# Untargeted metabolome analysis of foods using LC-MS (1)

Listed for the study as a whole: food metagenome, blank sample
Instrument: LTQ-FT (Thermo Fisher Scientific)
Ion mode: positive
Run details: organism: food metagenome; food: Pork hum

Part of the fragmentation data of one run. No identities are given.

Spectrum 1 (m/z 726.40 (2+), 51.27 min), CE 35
{296.03, 4} {367.27, 4} {395.22, 25} {475.25, 57} {476.41, 2} {567.33, 6}
{602.34, 6} {603.31, 25} {637.61, 5} {651.90, 68} {668.17, 4} {716.34, 18}
{736.47, 9} {809.61, 3} {849.50, 30} {850.62, 6} {908.57, 5} {977.55, 100}
{978.71, 19} {1039.53, 3} {1057.55, 81} {1058.60, 14} {1156.63, 11} {1157.72, 4}
{1203.64, 8} {1204.79, 2} {1302.77, 10} {1303.79, 3}

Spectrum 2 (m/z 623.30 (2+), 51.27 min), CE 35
{296.42, 12} {361.26, 15} {379.17, 9} {388.05, 9} {397.16, 10} {414.55, 7}
{460.24, 29} {461.85, 8} {469.06, 40} {484.96, 9} {521.30, 9} {542.33, 18}
{549.96, 9} {556.17, 33} {574.09, 8} {585.35, 8} {599.20, 8} {608.83, 18}
{705.66, 7} {750.42, 10} {760.96, 9} {774.87, 19} {788.28, 9} {935.81, 13}
{957.29, 12} {1017.65, 13} {1034.50, 100} {1112.28, 8}

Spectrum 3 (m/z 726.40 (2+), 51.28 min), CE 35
{296.24, 9} {326.14, 7} {367.29, 4} {395.25, 32} {396.29, 5} {475.27, 51}
{476.21, 13} {567.32, 5} {602.46, 5} {603.31, 31} {604.39, 10} {638.47, 4}
{652.10, 99} {716.38, 19} {736.46, 9} {849.57, 33} {850.62, 18} {908.57, 6}
{977.54, 100} {978.61, 45} {1057.61, 73} {1058.58, 43} {1156.57, 14} {1157.56, 9}
{1203.63, 9} {1204.77, 6} {1302.77, 12} {1303.71, 9}

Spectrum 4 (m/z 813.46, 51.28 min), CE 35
{412.31, 7} {420.78, 25} {422.30, 10} {439.39, 22} {440.40, 46} {457.43, 55}
{458.28, 27} {476.17, 23} {562.34, 17} {579.52, 16} {580.65, 10} {597.35, 33}
{598.41, 29} {615.40, 100} {616.40, 36} {632.94, 22} {668.03, 10} {678.65, 7}
{704.84, 7} {721.17, 8} {738.12, 12} {747.63, 10} {774.01, 18} {786.16, 100}
{796.13, 28} {797.00, 7} {797.85, 7} {805.32, 19}

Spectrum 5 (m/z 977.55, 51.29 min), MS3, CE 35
{342.55, 6} {394.85, 4} {407.54, 4} {420.60, 5} {425.37, 8} {453.26, 8}
{455.08, 11} {478.26, 4} {554.50, 6} {565.58, 5} {583.46, 51} {636.57, 7}
{682.47, 10} {751.54, 7} {761.63, 4} {767.87, 7} {779.02, 8} {779.62, 51}
{781.48, 7} {849.63, 5} {866.83, 5} {878.67, 100} {880.81, 4} {932.58, 10}
{933.66, 9} {949.64, 42} {959.75, 12} {960.67, 12}

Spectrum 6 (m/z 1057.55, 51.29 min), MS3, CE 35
{296.48, 3} {425.18, 5} {439.43, 4} {453.23, 20} {455.43, 11} {469.11, 3}
{472.23, 12} {475.15, 4} {486.06, 14} {550.52, 4} {556.15, 3} {565.38, 14}
{583.34, 84} {586.34, 7} {603.25, 5} {651.80, 11} {681.54, 5} {695.56, 7}
{714.30, 3} {722.53, 4} {809.56, 20} {864.35, 5} {880.76, 10} {908.59, 100}
{960.67, 6} {1039.65, 5} {1040.42, 4} {1041.05, 3}

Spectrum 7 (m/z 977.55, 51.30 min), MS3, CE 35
{341.33, 5} {359.45, 8} {406.59, 11} {453.17, 7} {455.47, 13} {478.28, 5}
{505.50, 14} {523.83, 6} {525.33, 5} {540.33, 5} {554.53, 9} {565.63, 6}
{583.39, 64} {636.31, 12} {653.07, 6} {751.31, 8} {761.29, 6} {779.39, 46}
{781.60, 19} {783.44, 6} {849.56, 27} {860.95, 8} {861.61, 9} {877.66, 13}
{878.52, 100} {949.63, 36} {959.65, 7} {960.75, 29}

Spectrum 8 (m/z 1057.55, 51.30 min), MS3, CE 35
{314.20, 8} {342.03, 3} {405.08, 4} {452.46, 5} {453.30, 16} {455.30, 8}
{472.40, 4} {475.33, 13} {486.42, 6} {537.46, 6} {554.69, 9} {555.53, 3}
{565.31, 5} {566.31, 13} {583.46, 100} {585.59, 10} {636.87, 4} {654.05, 6}
{679.42, 5} {680.60, 6} {754.39, 9} {797.43, 6} {809.72, 18} {880.52, 30}
{890.94, 11} {908.48, 77} {960.69, 10} {1039.40, 7}

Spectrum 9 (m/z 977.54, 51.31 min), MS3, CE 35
{342.22, 8} {358.31, 9} {367.41, 8} {427.40, 12} {453.05, 18} {455.18, 41}
{473.64, 8} {495.49, 8} {497.38, 15} {506.04, 37} {537.22, 9} {555.59, 14}
{583.42, 87} {608.62, 11} {636.42, 28} {682.47, 28} {762.76, 14} {779.49, 41}
{781.50, 14} {849.64, 10} {850.67, 9} {861.86, 11} {877.40, 9} {878.53, 100}
{880.49, 12} {949.31, 50} {959.62, 38} {960.58, 23}

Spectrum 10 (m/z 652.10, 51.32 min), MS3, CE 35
{227.25, 8} {268.05, 7} {296.12, 18} {297.21, 3} {298.42, 9} {326.19, 9}
{367.28, 4} {395.29, 29} {537.79, 19} {543.88, 10} {567.05, 20} {602.32, 100}
{603.01, 40} {621.46, 6} {638.61, 3}

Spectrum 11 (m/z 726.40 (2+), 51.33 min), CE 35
{296.19, 5} {326.08, 4} {367.32, 3} {395.23, 24} {475.34, 45} {567.26, 4}
{602.61, 7} {603.35, 21} {637.69, 4} {651.82, 50} {652.69, 2} {716.35, 7}
{736.53, 9} {849.51, 30} {908.57, 6} {977.59, 100} {1057.53, 62} {1156.67, 12}
{1203.56, 9} {1302.79, 8}

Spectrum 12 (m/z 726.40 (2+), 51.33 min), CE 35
{296.27, 12} {326.17, 5} {395.20, 27} {475.20, 55} {476.29, 5} {602.45, 13}
{603.41, 31} {637.73, 4} {638.44, 6} {651.88, 79} {716.46, 12} {736.61, 7}
{737.56, 5} {849.56, 47} {850.48, 5} {908.47, 10} {938.64, 5} {977.52, 100}
{978.48, 29} {979.12, 8} {1057.52, 58} {1058.72, 31} {1156.52, 14} {1157.23, 5}
{1157.90, 5} {1203.71, 14} {1302.61, 9} {1303.75, 4}
